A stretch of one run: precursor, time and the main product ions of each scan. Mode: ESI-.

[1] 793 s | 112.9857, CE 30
peakList = {51.023: 94, 63.221: 100}

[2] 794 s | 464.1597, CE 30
peakList = {77.997: 4, 84.009: 100, 96.960: 50, 159.949: 4, 165.103: 4, 222.249: 4, 361.135: 13}

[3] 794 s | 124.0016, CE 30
peakList = {51.532: 90, 64.673: 100, 100.588: 96, 118.659: 95, 120.157: 95}

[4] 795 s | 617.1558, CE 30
peakList = {51.947: 35, 77.884: 42, 104.870: 45, 172.132: 43, 411.011: 47, 462.094: 40, 503.245: 84, 617.158: 100}

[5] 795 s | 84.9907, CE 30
peakList = {54.214: 57, 57.360: 53, 70.499: 100}

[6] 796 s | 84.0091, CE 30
peakList = {52.112: 73, 52.114: 71, 56.945: 84, 66.724: 68, 70.495: 100, 78.720: 84, 80.853: 69}

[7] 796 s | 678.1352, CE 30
peakList = {61.988: 100, 78.959: 5, 140.012: 6}

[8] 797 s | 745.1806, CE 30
peakList = {129.037: 7, 196.242: 7, 419.092: 8, 559.132: 13, 579.136: 17, 599.146: 10, 745.181: 100}

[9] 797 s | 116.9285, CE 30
peakList = {51.933: 87, 52.902: 72, 53.084: 78, 53.974: 78, 54.910: 80, 56.935: 72, 56.956: 68, 59.091: 100, 63.947: 82, 70.921: 98, 75.919: 81, 76.036: 73, 78.041: 70, 78.877: 82, 78.989: 82, 79.959: 71, 83.870: 76, 83.878: 83, 83.981: 86, 84.924: 96, 93.994: 79, 94.080: 88, 98.963: 73, 101.909: 90, 107.896: 96, 111.151: 83}

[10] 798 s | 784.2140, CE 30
peakList = {61.988: 8, 84.009: 100, 102.979: 4, 135.914: 5, 136.919: 4, 402.401: 5, 419.088: 6, 439.100: 5, 533.903: 5, 559.135: 10, 579.138: 7, 674.276: 6, 772.109: 5}

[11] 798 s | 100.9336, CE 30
peakList = {55.451: 92, 56.884: 84, 74.168: 81, 97.439: 100}

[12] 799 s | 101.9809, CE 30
peakList = {60.165: 100}

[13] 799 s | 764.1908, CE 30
peakList = {61.988: 5, 64.958: 3, 84.009: 100, 121.030: 3, 166.983: 3, 313.029: 4, 355.038: 4, 482.364: 3, 559.111: 8, 579.122: 6}

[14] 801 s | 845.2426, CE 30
peakList = {238.027: 67, 252.750: 62, 361.137: 70, 530.095: 71, 651.433: 63, 772.680: 100}

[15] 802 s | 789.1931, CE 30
peakList = {89.923: 32, 487.531: 31, 623.125: 100, 643.133: 54, 789.196: 43}

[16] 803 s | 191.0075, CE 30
peakList = {56.996: 9, 58.959: 3, 61.988: 4, 87.925: 7, 102.949: 100, 103.920: 3, 123.946: 2, 124.002: 1, 146.939: 27}

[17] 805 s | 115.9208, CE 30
peakList = {55.510: 100, 58.329: 90, 58.486: 74, 66.667: 81, 70.760: 82, 70.820: 80, 75.848: 77, 96.582: 97, 100.697: 90}

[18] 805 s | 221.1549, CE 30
peakList = {112.985: 2, 221.155: 100}

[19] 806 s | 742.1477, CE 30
peakList = {61.988: 100}

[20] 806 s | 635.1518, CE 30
peakList = {69.074: 50, 84.009: 100, 86.042: 41, 97.113: 40, 299.319: 52, 344.121: 45, 627.916: 55}

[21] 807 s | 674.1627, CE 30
peakList = {57.976: 4, 83.087: 4, 84.009: 100, 567.690: 5}

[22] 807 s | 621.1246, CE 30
peakList = {55.860: 13, 62.173: 12, 64.628: 10, 67.838: 100, 97.438: 49, 97.444: 14, 148.855: 11, 181.975: 13, 395.691: 12}

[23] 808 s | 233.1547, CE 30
peakList = {233.106: 1, 233.116: 1, 233.155: 100, 233.194: 1, 233.203: 1}

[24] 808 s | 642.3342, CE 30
peakList = {61.988: 100, 97.439: 2}

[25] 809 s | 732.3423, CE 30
peakList = {84.009: 5, 84.991: 100, 108.007: 4, 128.981: 3, 151.996: 45, 396.936: 1}

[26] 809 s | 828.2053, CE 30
peakList = {69.921: 3, 84.009: 100, 112.985: 11, 146.822: 3, 248.958: 3, 486.693: 3, 515.021: 4, 603.125: 4, 618.173: 4, 623.124: 5, 643.137: 5, 755.279: 3}

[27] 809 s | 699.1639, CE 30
peakList = {61.988: 11, 84.009: 29, 116.928: 100, 117.929: 60, 118.926: 23, 209.258: 10, 223.272: 13, 551.560: 12}

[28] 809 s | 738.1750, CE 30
peakList = {57.976: 8, 68.967: 2, 75.876: 2, 84.009: 100, 195.886: 2, 196.059: 2, 208.218: 2, 213.183: 2, 251.097: 2, 279.232: 2, 281.993: 2, 572.473: 2}

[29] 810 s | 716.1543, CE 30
peakList = {61.988: 100, 220.939: 2, 255.233: 5, 256.234: 2, 276.223: 1, 414.165: 2}

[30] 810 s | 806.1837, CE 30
peakList = {61.988: 100, 68.920: 4, 152.996: 2, 376.934: 1, 454.381: 1}

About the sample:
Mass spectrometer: Thermo Scientific Q Exactive Plus
